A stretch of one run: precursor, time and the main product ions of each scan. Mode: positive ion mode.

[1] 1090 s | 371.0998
50-100%: 195.0354, 285.0086
20-50%: 116.9676
5-20%: 149.0442, 266.9980, 281.0505, 299.0607, 355.0681
0-5%: 91.0569, 95.0852, 101.0597, 111.0439, 118.9827, 120.1014, 129.0538, 184.8540, 268.9490, 268.9768, 310.3117

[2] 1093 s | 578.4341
50-100%: 549.1611, 569.9971
20-50%: 561.5539
5-20%: 433.1512, 518.3444, 560.3380
0-5%: 175.0638, 233.0701, 239.2386, 265.2289, 271.2952, 279.1713, 291.2763, 322.0655, 328.8547, 335.2396, 349.1415, 357.7057, 386.9653, 390.2888, 437.2305, 497.2126, 515.2883, 520.3479, 523.1873, 533.5698, 540.7300, 559.7149, 567.0443

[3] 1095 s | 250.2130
50-100%: 250.2130
5-20%: 95.0489, 153.0692, 223.9767, 233.0352, 241.9872
0-5%: 100.8671, 103.9082, 159.0654, 175.0151, 204.1353, 232.1364

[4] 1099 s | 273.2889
50-100%: 196.1105, 255.1733
20-50%: 147.1158, 161.1312, 201.0452, 219.0567
5-20%: 145.1736, 155.9945, 230.1074, 255.2092

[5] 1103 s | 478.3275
50-100%: 419.2170, 420.2990
20-50%: 460.3748
5-20%: 273.0625, 337.3502, 341.3475, 433.2673, 461.3841
0-5%: 143.1310, 163.0033, 166.0894, 181.0031, 184.0549, 199.0477, 200.0080, 222.1417, 226.0320, 239.1791, 305.2411, 306.1745, 324.2874, 336.3350, 346.4045, 348.1851, 415.1866, 423.3215, 435.3143, 459.3723, 469.9279

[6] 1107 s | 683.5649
50-100%: 294.1271, 625.4916, 633.4929
20-50%: 172.1450, 198.1105, 210.1554, 256.1270, 280.2589, 296.2672, 354.3572, 386.3576, 607.4897, 665.3606
5-20%: 184.0476, 202.2034, 212.1190, 228.2235, 230.1003, 242.1952, 245.1429, 259.2772, 263.2394, 269.0818, 276.2492, 277.2222, 286.1986, 292.1051, 316.1921, 328.1457, 369.3160, 498.3970, 521.4730, 542.5302, 544.3761, 598.3028, 639.3651

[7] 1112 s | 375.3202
50-100%: 172.0825, 188.0565
20-50%: 142.0464, 155.0117, 216.0587, 217.1199, 319.1476
5-20%: 125.0803, 135.0777, 170.1898, 171.1586, 173.1577, 233.0444, 234.0490, 261.1691, 284.3109, 346.3517, 357.1584, 358.2201
0-5%: 107.1413, 109.1210, 111.1146, 137.0716, 144.1474, 149.0802, 153.0496, 158.1454, 174.0465, 189.0104, 211.1053, 214.9048, 270.1171, 279.1389, 317.1163, 330.1945, 359.2005

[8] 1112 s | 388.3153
50-100%: 343.1824, 370.2495, 371.2513
20-50%: 325.0991
5-20%: 150.1084, 163.1045, 203.1837, 221.0965, 240.1195, 262.9698, 273.1815, 274.1549, 283.2384, 285.1774, 290.2301, 292.0385, 314.0863, 318.1087, 332.0340, 342.2852, 349.9907, 353.2919, 372.2620
0-5%: 152.8991, 165.2075, 165.9590, 225.1129, 236.0094, 237.0444, 243.1906, 247.1028, 289.2946, 319.3720, 331.2771, 345.2498, 351.3028

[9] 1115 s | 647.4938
50-100%: 350.2366, 647.4908
20-50%: 318.2845, 320.1916
5-20%: 184.0517, 194.0945, 220.0390, 233.1085, 250.0400, 280.1599, 333.2609, 334.2234, 352.2328, 379.3147, 476.4504, 477.2607, 491.4154, 547.4464, 629.4786
0-5%: 293.1818, 294.2925, 321.0851, 336.2904, 337.2683, 348.2147, 393.2975, 416.1915, 420.4090, 506.3775, 546.3093, 571.6262, 583.8309, 587.4082, 588.2750, 589.4186, 604.2658

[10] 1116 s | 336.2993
50-100%: 318.2666, 319.2327
20-50%: 277.9970, 291.3466, 301.2089
5-20%: 120.9455, 204.0619, 218.2361, 224.0732, 234.1026, 236.2382, 250.9434, 276.2898, 304.3209, 308.2951, 316.2724

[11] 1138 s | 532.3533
50-100%: 487.2584
20-50%: 391.3236, 431.2121
5-20%: 487.8930, 514.2660
0-5%: 375.1351, 389.3446, 390.3420

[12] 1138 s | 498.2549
50-100%: 437.2032, 498.2552
20-50%: 167.9793
5-20%: 184.0729
0-5%: 104.1069, 185.0767, 185.9900, 186.0770, 455.2132

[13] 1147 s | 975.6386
50-100%: 499.2900, 889.5044, 913.4918, 914.5126, 957.6874
20-50%: 522.2828, 790.7152, 877.6317, 888.3986, 915.5376
5-20%: 341.3527, 491.5521, 500.3013, 621.3658, 633.7473, 644.4368, 650.1329, 662.3143, 673.3161, 675.2351, 795.8112, 852.4198, 854.4108, 868.7103, 869.3922, 890.5883, 891.2717, 893.4885, 911.4976, 912.6488, 916.5295, 939.5603, 940.5811, 946.0789, 958.5850, 959.3929

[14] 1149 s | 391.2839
50-100%: 359.2730, 373.3076
20-50%: 232.9866
5-20%: 149.0388, 167.1349, 249.1832, 279.1315, 293.1277
0-5%: 166.0300, 170.1040, 195.2126, 204.1730, 206.2107, 207.1809, 237.2033, 250.2509, 251.1788, 261.1222, 269.1897, 289.3460, 292.0438, 308.2448, 313.2277, 335.0821, 341.2710, 345.2524, 358.4402, 360.0504, 363.3218, 372.3207

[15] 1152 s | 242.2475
50-100%: 224.0596
20-50%: 182.1101, 197.1023, 206.1775, 207.2573, 208.1192, 225.0724
5-20%: 101.0192, 111.1197, 114.0617, 121.0688, 142.9822, 179.2025, 180.0326, 184.0354, 187.1949, 194.1038

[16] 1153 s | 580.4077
50-100%: 522.3469
20-50%: 439.2860
5-20%: 184.0710, 535.3294, 562.4206
0-5%: 364.2662, 498.3659, 517.4680, 519.1634, 520.3384, 521.3868, 523.3973, 524.2040, 561.7654, 563.6545

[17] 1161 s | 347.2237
50-100%: 330.1573
20-50%: 205.9840, 264.0982, 347.2276
5-20%: 170.1012
0-5%: 142.1468, 144.1628, 193.1914, 203.9966, 208.2008, 264.9318

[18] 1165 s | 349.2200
50-100%: 332.1894
20-50%: 208.0150, 266.1198, 331.1892
5-20%: 170.0351, 207.1095, 265.2175
0-5%: 142.1263, 144.0910, 171.1050, 206.0396, 208.9765, 264.2064

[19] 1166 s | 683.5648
50-100%: 627.2668, 665.3798, 673.8961
20-50%: 369.1740, 455.1260, 466.2795, 481.3663, 506.1402, 580.2392, 585.6408, 596.2317, 623.5931, 625.4106, 633.3976, 638.4227
5-20%: 212.1325, 294.2292, 297.0705, 360.2136, 372.1968, 444.2977, 458.3234, 461.4710, 463.1393, 465.2593, 513.5624, 537.0455, 563.7102, 578.3761, 605.0717, 624.3522, 632.4807, 640.4146, 655.0977, 666.5253, 668.3463

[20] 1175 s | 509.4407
50-100%: 422.2808, 491.4781
20-50%: 230.2020, 421.3986, 453.1649, 464.2447
5-20%: 184.0483, 423.2697, 433.4390, 435.7101, 449.2952, 450.2180, 451.3263, 477.4380
0-5%: 170.0651, 195.0023, 233.0891, 244.0728, 274.1303, 350.3132, 365.3413, 382.2293, 424.1256, 432.0034, 439.3442, 441.3419, 463.2656, 471.4263, 481.3910

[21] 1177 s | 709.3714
50-100%: 449.3826, 569.5228, 611.6475, 621.2245, 622.3121, 624.3558, 631.4335, 651.1976, 666.4373, 678.5734, 690.6261, 691.4440
20-50%: 165.0149, 183.9472, 259.0309, 280.0748, 356.8431, 370.1271, 401.1100, 405.2424, 414.4058, 439.3895, 445.2184, 505.2617, 524.7604, 540.2980, 582.1174, 583.2019, 638.3508, 650.4108, 663.6138, 665.2314, 673.3582, 680.0999, 692.2550, 695.3063

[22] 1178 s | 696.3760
50-100%: 651.4172, 678.3934
20-50%: 524.3290, 598.5360, 653.3627
5-20%: 149.0777, 175.1443, 206.1313, 258.1683, 300.2044, 341.4216, 355.1468, 359.2919, 414.3031, 414.9503, 421.2700, 457.2782, 474.3996, 511.3657, 554.1161, 573.4758, 575.3792, 582.3850, 604.3620, 611.3027, 612.6096, 614.5538, 620.2351, 637.3544, 641.3652, 646.5591, 652.4664, 658.3720, 669.9090, 677.3903, 679.6596

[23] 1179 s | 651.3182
50-100%: 595.2296
20-50%: 219.1204
5-20%: 161.0779, 221.0679, 267.3172, 325.2974, 367.2426, 553.2524, 606.5417, 633.7776
0-5%: 142.0237, 171.0357, 173.1568, 187.1182, 203.1626, 211.0827, 243.0902, 253.0032, 289.2419, 313.2271, 331.2704, 387.1278, 412.1615, 421.2297, 433.2813, 477.5462, 478.2005, 507.8610, 524.2318, 569.2245, 593.1577, 596.1493, 607.3163, 622.9037, 632.5599, 634.6409

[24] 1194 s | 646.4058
50-100%: 183.9685
5-20%: 496.3821, 587.2458, 628.4980, 629.3354
0-5%: 313.1412, 342.3584, 348.1880, 362.0915, 363.0198, 407.3356, 425.4699, 447.3696, 463.4554, 466.2307, 476.5789, 478.3496, 487.3720, 491.1272, 501.3722, 505.4190, 514.0415, 526.3141, 558.3794, 572.4698, 606.1639, 618.5089

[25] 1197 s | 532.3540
50-100%: 487.2551
20-50%: 431.2139, 514.2722
5-20%: 391.2828, 473.2459
0-5%: 375.1629, 389.3215, 390.4398, 459.2030, 461.3143, 471.2961, 488.2213, 515.1555, 522.8757

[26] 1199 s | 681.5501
50-100%: 623.3350, 663.3839, 664.4725
20-50%: 271.2560, 557.2847, 594.1356, 608.1611, 621.5241, 622.4375, 625.5799, 638.4594, 639.3732
5-20%: 310.7288, 341.3595, 357.0839, 368.9426, 394.9103, 443.1144, 453.2979, 463.4012, 481.1930, 492.3915, 498.1905, 499.1837, 509.4177, 541.2762, 544.7695, 559.2135, 563.2339, 582.1506, 583.2883, 597.5631, 607.1895, 620.3745, 651.8512, 679.3350

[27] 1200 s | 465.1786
50-100%: 258.9748
20-50%: 213.0242, 409.1854
5-20%: 446.3766, 447.3914
0-5%: 123.0425, 146.9113, 171.2070, 195.0236, 260.1469, 260.8883, 265.2686, 313.2669, 314.3635, 321.2703, 341.3464, 349.3488, 409.8719, 419.4482, 420.3479, 421.0150, 422.3437, 429.3672, 433.2021, 448.4211, 449.1749

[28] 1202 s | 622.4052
50-100%: 496.4210
20-50%: 183.9895, 566.2217
5-20%: 499.3719, 502.2677, 587.7724, 604.2566
0-5%: 264.0346, 321.0450, 358.1480, 367.0620, 392.2599, 395.2891, 435.3546, 463.3799, 493.4685, 498.3918, 510.2324, 542.4449, 548.4961, 565.2816, 576.3611, 590.3300, 594.3605, 619.2706

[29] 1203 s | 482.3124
50-100%: 464.2687
5-20%: 104.0522, 341.2373, 465.3623
0-5%: 339.2248, 340.2166, 419.2506, 421.2482, 437.3651, 462.3248

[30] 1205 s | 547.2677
50-100%: 491.1717
5-20%: 220.9075, 339.3415, 489.4377, 502.4125, 528.2742, 529.3141, 530.3077
0-5%: 141.1304, 165.2015, 189.9489, 199.1034, 229.9350, 242.0020, 290.9855, 297.2341, 313.3574, 374.2585, 403.3669, 406.9703, 433.3293, 459.1667, 462.1650, 473.0573, 484.6923, 487.2986, 488.4370, 501.2991, 504.2253, 512.5894, 515.2518, 520.2200, 524.5484, 532.2519, 537.3284, 538.4613

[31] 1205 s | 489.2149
50-100%: 321.0280, 377.0902
20-50%: 433.1526, 489.2155
5-20%: 147.0202, 165.0307
0-5%: 117.0097, 175.0149, 241.0616, 347.0799, 403.1429

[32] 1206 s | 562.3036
50-100%: 433.1458, 504.3497
20-50%: 421.2607, 499.3551, 506.2283, 517.4207, 544.3306, 545.3954
5-20%: 152.0511, 156.0107, 183.9457, 194.9733, 324.1504, 332.1254, 334.1448, 341.2278, 359.0738, 362.0725, 366.2981, 390.2812, 448.0085, 461.2573, 463.4040, 469.4694, 477.2092, 479.2236, 481.2611, 489.3500, 496.2848, 498.3601, 501.3722, 502.3323, 508.7839, 518.5280, 543.3314, 552.8737

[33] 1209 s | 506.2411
50-100%: 461.1130, 488.3415
20-50%: 365.3233, 489.3405
5-20%: 189.1880, 196.9562, 198.9356, 216.0898, 225.1364, 228.1542, 234.0202, 250.0519, 266.1172, 269.1356, 318.1030, 326.9333, 384.1175, 410.7832, 421.3895, 425.5031, 447.1432, 457.4499, 459.3892, 460.4639, 470.5334, 476.2874, 478.2933, 497.3814, 500.2930
0-5%: 213.8832, 221.1132, 277.1806, 433.1363, 450.4574, 487.3966

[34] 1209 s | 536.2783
50-100%: 435.1590
20-50%: 378.0938, 379.0962, 434.1566
5-20%: 149.0445, 184.0730, 281.0504, 299.0611, 377.0905, 415.0351, 433.1534
0-5%: 116.0702, 167.0552, 221.0828, 223.0631, 239.0928, 244.9968, 246.0006, 247.0014, 321.0295, 322.0312, 323.0327, 341.0193, 344.9748, 359.0273, 491.2234

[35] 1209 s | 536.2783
50-100%: 435.1391
20-50%: 434.1571
5-20%: 433.1657, 491.2291, 503.0669, 519.1370
0-5%: 281.0555, 436.0624, 479.2642, 480.1556, 490.1422, 518.4155

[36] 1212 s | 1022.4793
50-100%: 935.5684, 1004.7587
20-50%: 902.5742, 937.4213, 960.1168, 963.7721, 1022.4845
5-20%: 245.0479, 611.2515, 739.3401, 751.5823, 752.2819, 772.2963, 784.6086, 836.3740, 840.6201, 884.7357, 919.5929, 922.2983, 933.6116, 934.3256, 936.4885, 964.7556, 965.7426, 966.6951, 977.5400, 979.1193, 979.7299, 986.5129, 990.4529, 991.6737, 993.3746, 1001.2815, 1002.4568, 1003.8910, 1005.6465

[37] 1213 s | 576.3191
50-100%: 119.0852
5-20%: 133.0644, 263.1272
0-5%: 91.0541, 111.0438, 129.0542, 135.0800, 167.9785, 273.1788, 397.2007, 514.2404, 531.2723

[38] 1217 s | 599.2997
50-100%: 184.1030, 313.2418, 343.3008, 464.3131, 515.2939, 553.5569
20-50%: 179.1373, 314.2324, 321.0388, 341.3072, 342.2515, 359.2401, 380.8000, 470.2928, 479.4661, 499.3043, 512.4785, 514.3119, 519.5515, 523.1630, 543.3911, 544.2745, 552.4745, 563.3676, 580.3719, 582.2715
5-20%: 215.2521, 302.0473, 331.1355, 337.1823, 364.2429, 466.2315, 475.5472, 517.4550, 556.3654, 581.4364

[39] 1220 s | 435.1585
50-100%: 379.0567
20-50%: 322.9391, 378.1014
5-20%: 171.1701, 244.9455, 246.9903, 281.0773, 320.9316, 322.0067, 324.8906, 337.1395, 377.1536, 417.3460, 418.4129
0-5%: 147.1092, 154.1237, 208.9834, 210.9770, 212.9164, 216.1048, 217.1750, 223.1593, 224.1056, 228.9492, 246.0212, 271.2218, 273.2084, 279.0723, 280.1259, 335.2041, 399.0442, 405.0413

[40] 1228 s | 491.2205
50-100%: 435.1397
20-50%: 378.0966, 379.0509, 434.2649
5-20%: 341.2489, 377.0281, 429.3779, 433.2089, 472.4072, 473.3652
0-5%: 151.0883, 263.1232, 273.2052, 285.2108, 307.2967, 356.8215, 359.3865, 370.1109, 384.2526, 402.9141, 404.1978, 405.9620, 407.2489, 409.1272, 432.3036, 436.3131, 458.3344, 474.8861

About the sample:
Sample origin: Mus musculus
Instrument: LTQ Orbitrap Velos
Extract: MPLEx chloroform/methanol, lipid phase
Material: brain cortex
Treatment: West Nile virus E218A mutant
Time: 1 days
Method: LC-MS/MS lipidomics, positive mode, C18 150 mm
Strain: C57BL/6J
Data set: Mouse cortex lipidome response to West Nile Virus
